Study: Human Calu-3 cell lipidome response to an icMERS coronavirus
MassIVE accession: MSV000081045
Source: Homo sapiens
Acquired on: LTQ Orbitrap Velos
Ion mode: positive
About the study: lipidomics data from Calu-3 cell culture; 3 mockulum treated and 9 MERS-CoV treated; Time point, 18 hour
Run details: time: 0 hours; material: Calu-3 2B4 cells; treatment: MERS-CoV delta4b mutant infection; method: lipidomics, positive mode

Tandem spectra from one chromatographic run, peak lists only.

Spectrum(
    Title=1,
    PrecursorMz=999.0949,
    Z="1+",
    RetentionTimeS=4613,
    MZ=[655.614, 745.683, 768.859, 807.457, 836.765, 837.730, 855.218, 858.323, 866.880, 880.840, 899.057, 913.996, 923.712, 937.196, 939.066, 940.001, 941.212, 955.296, 963.982, 981.061, 981.978, 989.886],
    abundance=[0.06, 0.08, 0.06, 0.05, 0.10, 0.11, 0.07, 0.07, 0.06, 0.06, 0.06, 0.10, 0.06, 0.14, 0.15, 0.07, 0.21, 0.11, 0.27, 1.00, 0.59, 0.09]
)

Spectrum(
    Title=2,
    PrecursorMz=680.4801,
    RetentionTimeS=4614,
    MZ=[311.294, 357.389, 567.636, 568.401, 591.753, 595.428, 596.306, 602.485, 606.047, 606.718, 617.702, 620.378, 621.119, 622.707, 623.853, 624.479, 635.452, 638.506, 644.648, 645.573, 662.501, 663.495],
    abundance=[0.05, 0.09, 0.06, 0.06, 0.05, 0.12, 0.08, 0.06, 0.06, 0.05, 0.06, 0.27, 0.07, 0.26, 0.16, 0.35, 0.07, 0.05, 0.07, 0.10, 1.00, 0.37]
)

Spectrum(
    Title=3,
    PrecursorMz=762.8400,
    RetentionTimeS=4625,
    MZ=[100.112, 184.074, 185.077, 186.078, 356.389, 607.390],
    abundance=[0.15, 1.00, 0.17, 0.08, 0.94, 0.03]
)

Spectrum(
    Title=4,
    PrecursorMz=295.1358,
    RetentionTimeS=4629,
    MZ=[123.065, 137.144, 139.031, 149.089, 179.109, 197.201, 207.140, 210.252, 217.169, 223.261, 233.257, 235.037, 236.951, 238.047, 249.180, 252.056, 253.102, 259.242, 267.332, 276.177, 277.211, 278.192],
    abundance=[0.03, 0.04, 0.05, 0.03, 0.12, 0.04, 0.04, 0.04, 0.04, 0.03, 0.06, 0.14, 0.32, 0.03, 0.10, 0.03, 0.09, 0.07, 0.04, 0.12, 1.00, 0.10]
)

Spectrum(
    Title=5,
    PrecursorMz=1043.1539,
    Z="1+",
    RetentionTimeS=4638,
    MZ=[687.778, 761.180, 771.945, 787.784, 850.719, 854.830, 871.961, 880.925, 927.081, 957.979, 958.619, 965.042, 981.233, 981.966, 983.163, 984.080, 985.687, 999.943, 1008.114, 1009.038, 1025.075, 1026.143],
    abundance=[0.09, 0.08, 0.09, 0.10, 0.08, 0.08, 0.09, 0.18, 0.08, 0.12, 0.25, 0.12, 0.11, 0.09, 0.25, 0.14, 0.24, 0.10, 0.33, 0.12, 0.71, 1.00]
)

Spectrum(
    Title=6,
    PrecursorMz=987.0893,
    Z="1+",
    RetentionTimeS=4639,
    MZ=[575.535, 577.696, 578.616, 603.812, 687.837, 689.712, 761.840, 783.885, 822.098, 898.950, 902.087, 902.927, 905.288, 908.284, 927.101, 927.858, 929.335, 943.089, 951.384, 969.108, 970.141, 978.429],
    abundance=[0.09, 0.08, 0.08, 0.28, 0.42, 0.21, 0.12, 0.13, 0.08, 0.09, 0.11, 0.14, 0.12, 0.10, 0.24, 0.23, 0.28, 0.13, 0.11, 0.56, 1.00, 0.09]
)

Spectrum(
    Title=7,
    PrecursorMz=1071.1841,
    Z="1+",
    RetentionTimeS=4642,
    MZ=[797.445, 818.661, 820.933, 871.400, 880.831, 881.829, 882.841, 884.876, 908.869, 931.557, 941.992, 985.864, 996.141, 1010.301, 1011.144, 1013.344, 1026.979, 1035.463, 1036.367, 1039.290, 1053.307, 1054.204],
    abundance=[0.09, 0.07, 0.07, 0.08, 0.07, 0.08, 0.08, 0.08, 0.08, 0.09, 0.08, 0.14, 0.11, 0.08, 0.25, 0.13, 0.18, 0.12, 0.11, 0.07, 1.00, 0.50]
)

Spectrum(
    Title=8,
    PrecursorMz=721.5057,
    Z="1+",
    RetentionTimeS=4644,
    MZ=[183.996, 185.033, 356.416, 397.356, 483.467, 548.717, 550.744, 566.763, 580.543, 597.553, 632.723, 636.549, 647.549, 660.702, 661.622, 662.987, 663.733, 679.675, 685.671, 702.758, 703.679, 704.631],
    abundance=[0.93, 0.21, 0.22, 0.20, 0.15, 0.16, 0.17, 0.16, 0.21, 0.17, 0.15, 0.23, 0.16, 0.17, 0.78, 0.40, 0.28, 0.16, 0.21, 0.42, 1.00, 0.54]
)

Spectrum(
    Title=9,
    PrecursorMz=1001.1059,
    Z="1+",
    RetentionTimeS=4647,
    MZ=[782.701, 827.889, 829.874, 846.796, 855.718, 856.989, 916.108, 916.991, 917.905, 926.022, 927.809, 941.941, 942.765, 943.691, 944.538, 958.976, 966.188, 969.670, 972.000, 983.996, 985.050, 993.671],
    abundance=[0.11, 0.17, 0.11, 0.09, 0.10, 0.12, 0.11, 0.18, 0.19, 0.13, 0.15, 0.48, 0.16, 0.25, 0.32, 0.11, 0.09, 0.10, 0.17, 1.00, 0.43, 0.13]
)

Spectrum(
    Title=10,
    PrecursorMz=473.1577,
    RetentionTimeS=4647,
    MZ=[103.075, 104.992, 116.968, 195.036, 195.101, 207.097, 209.078, 211.093, 237.083, 239.125, 253.141, 255.123, 267.121, 320.970, 361.158, 363.180, 391.874, 399.197, 417.220, 464.810],
    abundance=[0.12, 0.11, 0.04, 0.62, 0.03, 0.02, 0.03, 0.03, 0.39, 0.03, 0.03, 0.03, 0.04, 0.03, 0.30, 0.03, 0.03, 0.04, 1.00, 0.03]
)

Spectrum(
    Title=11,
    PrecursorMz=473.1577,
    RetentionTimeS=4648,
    MZ=[102.931, 194.996, 237.034, 286.957, 290.913, 315.068, 325.319, 329.288, 361.172, 388.155, 412.308, 413.269, 415.259, 416.350, 417.294, 427.462, 429.421, 431.250, 437.291, 454.518, 455.427, 456.281],
    abundance=[0.03, 0.09, 1.00, 0.04, 0.04, 0.03, 0.03, 0.03, 0.03, 0.03, 0.03, 0.14, 0.11, 0.03, 0.75, 0.05, 0.04, 0.06, 0.04, 0.09, 0.23, 0.08]
)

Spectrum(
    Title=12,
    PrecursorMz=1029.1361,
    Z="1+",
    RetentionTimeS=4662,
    MZ=[351.246, 504.611, 704.111, 744.012, 866.718, 870.766, 910.972, 913.122, 943.817, 944.730, 968.275, 969.088, 969.913, 971.143, 972.024, 983.910, 993.151, 994.320, 999.157, 1010.960, 1012.067, 1012.765],
    abundance=[0.11, 0.11, 0.13, 0.15, 0.20, 0.22, 0.13, 0.11, 0.18, 0.29, 0.24, 0.38, 0.22, 0.23, 0.12, 0.20, 0.34, 0.19, 0.27, 0.93, 1.00, 0.27]
)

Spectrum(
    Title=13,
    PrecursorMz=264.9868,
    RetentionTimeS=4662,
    MZ=[139.998, 181.025, 207.004, 221.993, 222.977, 223.979, 224.979, 241.988, 264.987],
    abundance=[0.03, 0.02, 0.07, 0.08, 1.00, 0.26, 0.03, 0.04, 0.44]
)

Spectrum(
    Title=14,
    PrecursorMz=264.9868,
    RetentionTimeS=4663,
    MZ=[83.054, 104.958, 123.131, 125.098, 149.102, 177.066, 181.062, 193.215, 195.142, 201.118, 204.127, 205.067, 206.210, 207.157, 208.194, 219.167, 222.161, 223.161, 229.238, 246.144, 247.179, 248.202],
    abundance=[0.04, 0.05, 0.12, 0.05, 0.05, 0.06, 0.14, 0.04, 0.05, 0.04, 0.07, 0.24, 0.04, 0.16, 0.09, 0.16, 0.10, 0.08, 0.06, 0.26, 1.00, 0.06]
)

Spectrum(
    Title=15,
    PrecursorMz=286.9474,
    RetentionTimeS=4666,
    MZ=[104.925, 133.034, 138.117, 139.111, 169.116, 175.098, 177.049, 184.190, 189.038, 199.121, 204.199, 205.009, 213.156, 226.164, 227.081, 228.980, 241.122, 243.222, 245.190, 251.210, 268.130, 269.185],
    abundance=[1.00, 0.05, 0.04, 0.05, 0.06, 0.06, 0.10, 0.05, 0.05, 0.04, 0.04, 0.07, 0.05, 0.18, 0.12, 0.33, 0.07, 0.12, 0.22, 0.03, 0.30, 0.30]
)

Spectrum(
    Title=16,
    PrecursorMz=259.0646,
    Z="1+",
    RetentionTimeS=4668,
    MZ=[97.029, 107.144, 133.098, 156.994, 174.186, 175.225, 177.131, 181.170, 182.184, 183.134, 185.193, 198.129, 199.115, 201.071, 212.181, 215.113, 216.156, 217.001, 223.279, 228.918, 241.126, 242.021],
    abundance=[0.06, 0.07, 0.08, 0.27, 0.08, 0.14, 0.21, 0.10, 0.11, 0.07, 0.09, 0.20, 0.43, 0.11, 0.06, 0.07, 0.30, 0.60, 0.07, 0.06, 1.00, 0.29]
)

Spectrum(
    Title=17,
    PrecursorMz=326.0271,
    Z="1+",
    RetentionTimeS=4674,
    MZ=[98.984, 141.997, 153.070, 163.035, 165.997, 171.081, 174.993, 183.023, 197.078, 215.026, 223.995, 224.979, 229.102, 233.037, 249.974, 251.048, 266.006, 266.987, 267.011, 267.994, 269.088, 298.313],
    abundance=[0.24, 0.10, 0.18, 0.04, 0.04, 0.03, 0.04, 0.09, 0.07, 0.04, 0.35, 0.83, 0.10, 0.29, 0.16, 0.13, 0.22, 1.00, 0.26, 0.08, 0.04, 0.05]
)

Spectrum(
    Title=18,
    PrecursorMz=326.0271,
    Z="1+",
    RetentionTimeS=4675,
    MZ=[133.140, 137.063, 155.114, 183.096, 195.097, 196.195, 197.154, 198.241, 245.152, 251.136, 253.249, 265.321, 266.157, 267.144, 268.208, 269.211, 280.345, 284.228, 285.272, 291.261, 309.222, 310.247],
    abundance=[0.12, 0.09, 0.07, 0.15, 0.05, 0.07, 0.21, 0.07, 0.16, 0.48, 0.07, 0.06, 0.15, 1.00, 0.06, 0.12, 0.09, 0.12, 0.22, 0.20, 0.70, 0.15]
)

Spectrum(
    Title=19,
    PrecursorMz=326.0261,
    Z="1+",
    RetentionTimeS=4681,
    MZ=[181.181, 193.097, 208.839, 223.128, 233.222, 241.194, 252.195, 263.320, 265.125, 266.137, 267.280, 268.216, 279.308, 280.195, 282.267, 283.281, 284.235, 289.225, 291.350, 307.366, 308.285, 309.231],
    abundance=[0.21, 0.16, 0.12, 0.11, 0.07, 0.10, 0.09, 0.17, 0.34, 0.78, 0.40, 0.20, 0.15, 0.11, 0.12, 0.14, 0.24, 0.13, 0.13, 0.83, 1.00, 0.36]
)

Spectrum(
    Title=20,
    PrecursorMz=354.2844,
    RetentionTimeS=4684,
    MZ=[103.018, 175.049, 266.744, 294.269, 295.238, 296.201, 335.324, 336.350, 337.308],
    abundance=[1.00, 0.48, 0.02, 0.09, 0.03, 0.03, 0.02, 0.20, 0.20]
)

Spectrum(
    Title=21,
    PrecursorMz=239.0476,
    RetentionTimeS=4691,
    MZ=[116.968, 117.971, 134.979, 138.001, 138.985, 156.011, 162.001, 179.027, 180.011, 180.995, 182.154, 195.036, 196.040, 197.040, 222.186],
    abundance=[0.37, 0.15, 0.03, 0.45, 0.03, 0.05, 0.22, 0.74, 0.05, 0.33, 0.05, 0.44, 1.00, 0.27, 0.02]
)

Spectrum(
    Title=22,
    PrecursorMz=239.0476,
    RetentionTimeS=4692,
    MZ=[133.123, 178.146, 179.003, 179.976, 181.136, 182.173, 193.211, 195.046, 196.042, 197.028, 220.257, 221.209, 222.210],
    abundance=[0.04, 0.03, 1.00, 0.03, 0.03, 0.05, 0.03, 0.52, 0.92, 0.26, 0.03, 0.20, 0.06]
)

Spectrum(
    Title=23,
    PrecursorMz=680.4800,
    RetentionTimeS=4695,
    MZ=[142.954, 159.916, 291.181, 342.018, 455.920, 512.268, 550.323, 568.326, 606.381, 662.440, 662.691, 669.881, 678.851, 680.490],
    abundance=[0.16, 0.19, 0.20, 0.18, 0.15, 0.27, 0.32, 0.43, 1.00, 0.63, 0.54, 0.22, 0.20, 0.34]
)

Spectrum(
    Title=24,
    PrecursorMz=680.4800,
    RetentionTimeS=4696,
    MZ=[463.492, 480.442, 568.462, 595.375, 596.202, 598.370, 604.532, 606.560, 608.584, 620.524, 621.411, 622.412, 623.172, 624.561, 636.725, 637.877, 645.492, 661.800, 662.673, 663.539, 671.709, 674.938],
    abundance=[0.05, 0.05, 0.08, 0.22, 0.06, 0.07, 0.08, 0.08, 0.11, 0.40, 0.16, 0.33, 0.23, 0.42, 0.07, 0.07, 0.11, 0.25, 1.00, 0.40, 0.05, 0.06]
)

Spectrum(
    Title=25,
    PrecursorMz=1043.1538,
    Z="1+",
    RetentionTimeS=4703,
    MZ=[704.910, 743.653, 759.616, 880.960, 881.962, 885.239, 907.775, 909.830, 957.980, 958.801, 961.807, 964.831, 980.874, 982.699, 983.744, 985.915, 1007.151, 1008.193, 1025.012, 1026.015, 1027.062, 1043.164],
    abundance=[0.05, 0.06, 0.06, 0.18, 0.07, 0.05, 0.05, 0.07, 0.16, 0.12, 0.05, 0.06, 0.07, 0.16, 0.12, 0.07, 0.09, 0.11, 0.55, 0.33, 0.09, 1.00]
)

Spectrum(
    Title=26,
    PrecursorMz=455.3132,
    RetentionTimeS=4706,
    MZ=[195.049, 238.952, 273.187, 295.185, 307.195, 315.253, 325.216, 329.256, 359.135, 367.295, 370.178, 371.259, 373.065, 377.215, 381.217, 395.332, 397.272, 399.306, 419.334, 436.397, 437.377, 438.393],
    abundance=[0.06, 0.06, 0.08, 0.06, 0.10, 0.17, 0.12, 0.22, 0.10, 0.14, 0.07, 0.06, 0.16, 0.07, 0.06, 0.37, 0.22, 0.07, 0.12, 0.13, 1.00, 0.27]
)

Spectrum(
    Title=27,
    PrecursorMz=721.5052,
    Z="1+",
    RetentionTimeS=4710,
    MZ=[184.098, 397.397, 533.486, 574.677, 575.664, 580.679, 591.657, 596.915, 633.661, 636.624, 639.354, 660.734, 661.614, 662.936, 663.779, 664.833, 685.194, 685.970, 702.893, 703.768, 704.793, 712.324],
    abundance=[0.66, 0.18, 0.11, 0.14, 0.10, 0.12, 0.09, 0.18, 0.24, 0.17, 0.13, 0.22, 0.75, 0.29, 0.31, 0.08, 0.11, 0.17, 0.35, 1.00, 0.35, 0.08]
)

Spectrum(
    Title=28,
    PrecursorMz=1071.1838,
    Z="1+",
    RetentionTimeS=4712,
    MZ=[710.260, 815.410, 843.503, 867.997, 926.777, 953.586, 986.490, 987.407, 989.673, 991.171, 1003.393, 1009.049, 1010.332, 1011.175, 1012.030, 1013.485, 1027.891, 1035.430, 1036.132, 1053.050, 1054.031, 1061.911],
    abundance=[0.15, 0.16, 0.17, 0.17, 0.14, 0.29, 0.59, 0.24, 0.22, 0.15, 0.14, 0.15, 0.21, 0.43, 0.35, 0.25, 0.21, 0.17, 0.24, 1.00, 0.82, 0.20]
)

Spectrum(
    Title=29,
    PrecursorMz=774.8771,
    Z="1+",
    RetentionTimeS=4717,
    MZ=[184.074, 774.880],
    abundance=[0.02, 1.00]
)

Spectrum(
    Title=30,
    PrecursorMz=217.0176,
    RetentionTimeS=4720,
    MZ=[59.074, 114.101, 129.059, 133.052, 155.088, 157.089, 157.993, 159.009, 173.140, 175.220, 176.133, 182.109, 189.186, 198.243, 199.240],
    abundance=[0.14, 0.06, 0.06, 0.06, 0.18, 1.00, 0.19, 0.04, 0.23, 0.07, 0.05, 0.03, 0.08, 0.18, 0.54]
)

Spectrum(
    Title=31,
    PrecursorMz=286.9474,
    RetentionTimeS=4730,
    MZ=[104.929, 123.048, 129.148, 152.037, 156.967, 166.110, 171.010, 177.114, 190.153, 195.140, 205.029, 226.197, 227.099, 229.034, 240.170, 241.160, 245.093, 249.920, 250.948, 268.251, 269.149, 269.786],
    abundance=[1.00, 0.05, 0.03, 0.03, 0.03, 0.05, 0.04, 0.06, 0.03, 0.04, 0.08, 0.13, 0.08, 0.07, 0.05, 0.09, 0.09, 0.05, 0.08, 0.37, 0.34, 0.09]
)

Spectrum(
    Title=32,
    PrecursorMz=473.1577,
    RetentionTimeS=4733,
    MZ=[91.935, 103.075, 104.992, 107.966, 116.968, 123.041, 185.134, 195.036, 197.009, 197.127, 237.083, 296.944, 305.095, 313.163, 320.966, 325.163, 331.178, 361.157, 369.098, 417.220, 428.848, 449.653],
    abundance=[0.02, 0.11, 0.30, 0.03, 0.06, 0.04, 0.02, 0.71, 0.03, 0.02, 0.39, 0.03, 0.04, 0.02, 0.06, 0.03, 0.03, 0.44, 0.03, 1.00, 0.03, 0.03]
)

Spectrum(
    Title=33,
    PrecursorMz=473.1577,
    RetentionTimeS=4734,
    MZ=[194.963, 225.268, 236.288, 237.040, 287.058, 289.115, 291.065, 341.266, 385.284, 388.328, 399.360, 412.371, 413.266, 414.450, 415.272, 417.259, 430.713, 437.342, 454.361, 455.409, 456.460, 464.253],
    abundance=[0.13, 0.03, 0.05, 1.00, 0.04, 0.04, 0.03, 0.03, 0.04, 0.04, 0.03, 0.03, 0.15, 0.04, 0.10, 0.90, 0.03, 0.10, 0.12, 0.31, 0.06, 0.03]
)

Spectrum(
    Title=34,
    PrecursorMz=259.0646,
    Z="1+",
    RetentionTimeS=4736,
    MZ=[109.084, 127.054, 156.955, 171.155, 175.066, 176.895, 187.207, 189.182, 194.208, 198.206, 199.227, 201.075, 213.116, 216.157, 217.079, 218.081, 225.237, 231.169, 232.182, 240.183, 241.191, 242.154],
    abundance=[0.13, 0.08, 0.19, 0.12, 0.06, 0.19, 0.13, 0.07, 0.08, 0.07, 0.19, 0.09, 0.07, 0.11, 0.65, 0.06, 0.07, 0.10, 0.06, 0.08, 1.00, 0.12]
)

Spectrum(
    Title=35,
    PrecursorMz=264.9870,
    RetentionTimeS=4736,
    MZ=[104.992, 139.998, 181.024, 207.004, 221.993, 222.977, 223.979, 224.980, 241.988, 247.972, 264.987],
    abundance=[0.02, 0.02, 0.04, 0.09, 0.07, 1.00, 0.28, 0.03, 0.03, 0.02, 0.77]
)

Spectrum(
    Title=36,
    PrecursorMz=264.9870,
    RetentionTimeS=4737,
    MZ=[81.095, 83.088, 104.907, 125.130, 137.041, 139.054, 177.187, 181.084, 191.163, 195.215, 203.224, 205.082, 206.122, 207.084, 208.115, 219.270, 221.183, 223.146, 229.279, 246.194, 247.230, 248.212],
    abundance=[0.06, 0.09, 0.08, 0.07, 0.12, 0.06, 0.07, 0.19, 0.14, 0.06, 0.09, 0.44, 0.06, 0.28, 0.07, 0.07, 0.11, 0.19, 0.13, 0.21, 1.00, 0.18]
)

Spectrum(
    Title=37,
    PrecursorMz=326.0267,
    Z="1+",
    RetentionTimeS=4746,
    MZ=[98.984, 104.993, 141.996, 153.070, 163.034, 174.993, 183.023, 197.078, 215.026, 223.995, 224.979, 229.101, 233.037, 249.975, 251.047, 266.006, 266.987, 267.011, 267.155, 267.994, 269.087, 298.311],
    abundance=[0.17, 0.03, 0.10, 0.10, 0.04, 0.06, 0.08, 0.05, 0.03, 0.26, 0.58, 0.05, 0.16, 0.13, 0.06, 0.21, 1.00, 0.23, 0.03, 0.07, 0.04, 0.04]
)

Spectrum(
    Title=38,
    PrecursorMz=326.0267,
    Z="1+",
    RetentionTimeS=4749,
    MZ=[139.997, 222.994, 223.979, 224.979, 233.164, 265.005, 266.006, 266.990, 298.310],
    abundance=[0.03, 0.05, 0.21, 0.95, 0.03, 0.04, 0.37, 1.00, 0.02]
)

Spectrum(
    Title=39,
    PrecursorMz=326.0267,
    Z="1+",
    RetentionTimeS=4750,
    MZ=[137.007, 167.216, 181.054, 182.024, 183.153, 191.117, 193.187, 209.150, 251.207, 252.199, 253.314, 263.199, 265.287, 266.182, 267.122, 268.155, 269.283, 283.287, 284.203, 307.271, 308.279, 309.232],
    abundance=[0.10, 0.09, 0.25, 0.09, 0.15, 0.08, 0.11, 0.08, 0.15, 0.14, 0.10, 0.08, 0.15, 0.77, 0.33, 0.14, 0.12, 0.08, 0.15, 1.00, 0.93, 0.18]
)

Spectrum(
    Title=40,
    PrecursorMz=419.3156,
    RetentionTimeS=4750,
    MZ=[95.086, 107.086, 107.091, 109.101, 127.979, 135.082, 149.023, 179.027, 228.817, 228.849, 318.969, 335.832, 359.047, 360.840, 361.173, 378.850, 401.342, 419.311],
    abundance=[0.04, 0.03, 0.03, 0.05, 0.03, 0.04, 0.38, 0.08, 0.04, 0.03, 0.08, 0.04, 0.11, 1.00, 0.11, 0.04, 0.05, 0.57]
)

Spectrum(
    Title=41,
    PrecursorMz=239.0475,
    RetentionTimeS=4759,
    MZ=[116.968, 117.971, 134.979, 138.001, 138.985, 156.011, 162.001, 179.027, 180.011, 180.995, 182.154, 195.037, 196.040, 197.040, 222.186],
    abundance=[0.35, 0.16, 0.03, 0.49, 0.04, 0.06, 0.24, 0.77, 0.06, 0.35, 0.05, 0.45, 1.00, 0.31, 0.02]
)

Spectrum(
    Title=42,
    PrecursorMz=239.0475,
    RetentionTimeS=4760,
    MZ=[124.077, 133.137, 178.168, 179.011, 179.866, 181.075, 195.017, 196.031, 197.015, 220.276, 221.172, 222.229],
    abundance=[0.02, 0.04, 0.05, 0.94, 0.02, 0.03, 0.44, 1.00, 0.25, 0.03, 0.16, 0.06]
)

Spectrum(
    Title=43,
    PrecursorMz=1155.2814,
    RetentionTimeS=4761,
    MZ=[802.954, 857.814, 884.963, 910.986, 974.211, 1003.787, 1009.930, 1073.675, 1081.739, 1085.197, 1095.007, 1096.140, 1097.067, 1097.768, 1109.669, 1111.259, 1112.227, 1118.338, 1120.217, 1137.097, 1138.264, 1139.278],
    abundance=[0.18, 0.19, 0.24, 0.20, 0.18, 0.15, 0.18, 0.22, 0.19, 0.16, 0.75, 0.39, 0.16, 0.15, 0.16, 0.30, 0.33, 0.15, 0.33, 1.00, 0.99, 0.31]
)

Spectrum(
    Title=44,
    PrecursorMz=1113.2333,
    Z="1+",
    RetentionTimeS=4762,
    MZ=[294.170, 723.616, 783.921, 860.787, 895.115, 943.281, 993.982, 1010.744, 1015.622, 1025.063, 1028.342, 1031.051, 1050.919, 1053.121, 1053.952, 1055.015, 1059.937, 1077.604, 1083.055, 1095.316, 1096.324, 1113.244],
    abundance=[0.07, 0.08, 0.10, 0.08, 0.08, 0.09, 0.12, 0.08, 0.10, 0.10, 0.38, 0.10, 0.09, 0.20, 0.15, 0.12, 0.08, 0.23, 0.08, 0.65, 0.41, 1.00]
)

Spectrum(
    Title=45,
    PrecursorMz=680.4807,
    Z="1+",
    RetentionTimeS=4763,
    MZ=[95.085, 117.041, 133.086, 165.165, 218.094, 416.413, 453.411, 460.956, 494.251, 550.312, 568.336, 569.259, 606.379, 657.477, 661.732],
    abundance=[0.38, 0.27, 0.49, 0.33, 0.27, 0.26, 0.30, 0.34, 0.44, 1.00, 0.48, 0.29, 0.99, 0.27, 0.38]
)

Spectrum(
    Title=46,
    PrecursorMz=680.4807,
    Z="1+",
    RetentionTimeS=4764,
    MZ=[423.296, 537.941, 548.628, 567.441, 578.714, 595.222, 596.336, 598.654, 599.500, 606.507, 619.622, 620.561, 621.498, 622.446, 623.359, 624.505, 630.834, 635.647, 661.995, 662.732, 663.622, 671.524],
    abundance=[0.05, 0.06, 0.08, 0.06, 0.07, 0.23, 0.05, 0.07, 0.08, 0.08, 0.07, 0.21, 0.18, 0.37, 0.21, 0.43, 0.06, 0.07, 0.56, 1.00, 0.39, 0.09]
)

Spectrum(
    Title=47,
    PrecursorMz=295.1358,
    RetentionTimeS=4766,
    MZ=[109.116, 123.123, 137.081, 149.160, 177.169, 179.039, 183.092, 193.159, 197.167, 221.186, 235.110, 236.285, 237.136, 238.173, 249.169, 250.126, 253.188, 259.204, 267.195, 276.309, 277.310, 278.266],
    abundance=[0.06, 0.07, 0.09, 0.09, 0.09, 0.23, 0.07, 0.08, 0.08, 0.08, 0.41, 0.08, 0.54, 0.06, 0.07, 0.06, 0.13, 0.15, 0.06, 0.15, 1.00, 0.09]
)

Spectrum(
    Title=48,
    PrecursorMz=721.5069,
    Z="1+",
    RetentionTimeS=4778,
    MZ=[184.036, 397.379, 464.417, 537.564, 597.495, 606.852, 633.387, 636.053, 637.101, 639.393, 646.788, 661.312, 662.217, 663.228, 664.228, 665.056, 675.351, 677.666, 685.588, 702.810, 703.663, 704.635],
    abundance=[0.39, 0.17, 0.08, 0.10, 0.25, 0.10, 0.09, 0.24, 0.11, 0.16, 0.08, 0.61, 0.10, 0.34, 0.16, 0.10, 0.11, 0.16, 0.19, 0.24, 1.00, 0.16]
)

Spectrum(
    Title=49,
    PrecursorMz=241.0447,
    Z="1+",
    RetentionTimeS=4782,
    MZ=[109.057, 123.113, 177.189, 179.978, 180.954, 181.920, 183.009, 195.095, 197.123, 199.038, 205.185, 222.231, 223.165],
    abundance=[0.02, 0.03, 0.02, 0.07, 1.00, 0.41, 0.08, 0.03, 0.02, 0.10, 0.09, 0.09, 0.39]
)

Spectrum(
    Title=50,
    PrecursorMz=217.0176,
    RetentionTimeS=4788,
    MZ=[96.090, 111.120, 115.067, 142.091, 145.007, 147.113, 155.082, 157.023, 158.088, 161.172, 165.895, 173.143, 174.105, 175.051, 176.076, 180.179, 182.174, 198.246, 199.190],
    abundance=[0.06, 0.05, 0.03, 0.03, 0.02, 0.05, 0.15, 1.00, 0.14, 0.12, 0.02, 0.34, 0.05, 0.21, 0.12, 0.04, 0.05, 0.26, 0.37]
)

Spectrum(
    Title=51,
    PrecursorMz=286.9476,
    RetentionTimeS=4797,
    MZ=[104.912, 172.127, 177.090, 199.061, 204.962, 210.093, 213.134, 218.149, 225.139, 226.208, 227.103, 228.047, 228.975, 241.180, 244.183, 245.116, 246.087, 252.254, 258.181, 259.217, 269.158, 270.091],
    abundance=[1.00, 0.04, 0.10, 0.05, 0.21, 0.05, 0.18, 0.05, 0.04, 0.08, 0.10, 0.11, 0.22, 0.06, 0.05, 0.17, 0.06, 0.05, 0.06, 0.04, 0.35, 0.18]
)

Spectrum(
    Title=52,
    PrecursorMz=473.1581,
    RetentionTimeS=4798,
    MZ=[103.075, 104.992, 109.101, 116.968, 123.081, 137.058, 195.036, 209.079, 211.094, 237.083, 253.143, 267.122, 281.132, 296.941, 305.097, 320.969, 325.169, 361.157, 380.692, 414.894, 417.220, 465.993],
    abundance=[0.10, 0.21, 0.04, 0.03, 0.04, 0.03, 0.56, 0.03, 0.03, 0.42, 0.03, 0.03, 0.03, 0.06, 0.03, 0.04, 0.04, 0.29, 0.03, 0.05, 1.00, 0.03]
)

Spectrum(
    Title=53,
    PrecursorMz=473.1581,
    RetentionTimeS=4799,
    MZ=[195.047, 237.018, 279.151, 280.931, 287.074, 290.953, 341.191, 343.174, 367.340, 385.243, 389.167, 392.294, 412.278, 413.221, 414.377, 415.212, 417.249, 429.299, 437.231, 454.325, 455.383, 456.278],
    abundance=[0.08, 1.00, 0.03, 0.03, 0.09, 0.05, 0.02, 0.03, 0.03, 0.03, 0.03, 0.03, 0.05, 0.14, 0.05, 0.10, 0.80, 0.05, 0.03, 0.09, 0.32, 0.07]
)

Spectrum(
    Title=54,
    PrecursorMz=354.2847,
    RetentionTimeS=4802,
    MZ=[103.012, 175.085, 294.252, 295.248, 296.176, 297.138, 312.260, 318.374, 319.314, 336.336, 337.266],
    abundance=[1.00, 0.46, 0.05, 0.04, 0.04, 0.03, 0.03, 0.03, 0.02, 0.21, 0.33]
)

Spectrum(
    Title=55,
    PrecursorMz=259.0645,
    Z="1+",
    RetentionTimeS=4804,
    MZ=[114.938, 129.126, 147.082, 149.115, 153.128, 156.894, 159.142, 177.009, 181.049, 198.132, 199.073, 200.060, 203.170, 213.091, 215.162, 216.211, 216.967, 224.211, 231.234, 240.185, 241.180, 242.120],
    abundance=[0.06, 0.06, 0.27, 0.14, 0.06, 0.46, 0.07, 0.13, 0.07, 0.13, 0.54, 0.13, 0.08, 0.21, 0.18, 0.28, 0.96, 0.09, 0.06, 0.44, 1.00, 0.20]
)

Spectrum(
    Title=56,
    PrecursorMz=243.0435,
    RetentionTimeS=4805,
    MZ=[96.974, 122.953, 124.970, 139.969, 139.980, 140.964, 141.966, 141.996, 142.980, 143.965, 160.007, 164.982, 165.966, 165.996, 167.964, 182.975, 182.993, 183.023, 183.976, 184.007, 184.991, 201.034],
    abundance=[0.06, 0.08, 0.03, 0.17, 0.10, 0.06, 0.27, 1.00, 0.15, 0.05, 0.13, 0.03, 0.21, 0.38, 0.05, 0.30, 0.11, 0.43, 0.57, 0.10, 0.48, 0.06]
)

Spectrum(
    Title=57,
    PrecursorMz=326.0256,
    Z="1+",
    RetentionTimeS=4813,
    MZ=[98.984, 137.058, 141.996, 153.070, 165.997, 174.993, 183.023, 197.079, 215.027, 216.990, 223.995, 224.979, 229.100, 233.037, 245.149, 249.974, 251.048, 266.006, 266.988, 267.012, 267.992, 269.088],
    abundance=[0.20, 0.03, 0.07, 0.09, 0.03, 0.05, 0.10, 0.04, 0.03, 0.03, 0.23, 0.56, 0.04, 0.15, 0.04, 0.11, 0.07, 0.19, 1.00, 0.16, 0.07, 0.04]
)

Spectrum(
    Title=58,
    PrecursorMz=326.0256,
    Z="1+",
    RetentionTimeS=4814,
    MZ=[123.056, 133.060, 137.028, 177.160, 182.994, 197.027, 227.181, 239.198, 251.059, 253.232, 266.154, 267.050, 268.079, 269.150, 283.167, 284.252, 285.222, 291.295, 298.364, 308.268, 309.215, 310.319],
    abundance=[0.11, 0.18, 0.11, 0.09, 0.17, 0.28, 0.08, 0.09, 0.56, 0.13, 0.14, 1.00, 0.15, 0.16, 0.11, 0.09, 0.30, 0.22, 0.13, 0.54, 0.75, 0.25]
)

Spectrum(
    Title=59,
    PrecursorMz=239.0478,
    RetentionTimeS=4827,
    MZ=[116.968, 117.971, 134.979, 135.982, 138.001, 138.985, 156.011, 162.001, 179.027, 180.011, 180.995, 182.154, 195.037, 196.040, 196.170, 197.041, 222.186],
    abundance=[0.38, 0.17, 0.03, 0.02, 0.40, 0.03, 0.04, 0.19, 0.67, 0.05, 0.27, 0.05, 0.46, 1.00, 0.02, 0.31, 0.02]
)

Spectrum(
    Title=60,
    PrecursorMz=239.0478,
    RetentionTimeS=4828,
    MZ=[133.013, 138.042, 178.070, 178.992, 181.104, 182.212, 193.104, 195.018, 196.015, 196.996, 203.192, 220.210, 221.202, 222.239],
    abundance=[0.03, 0.02, 0.06, 0.71, 0.05, 0.05, 0.02, 0.57, 1.00, 0.17, 0.03, 0.03, 0.24, 0.04]
)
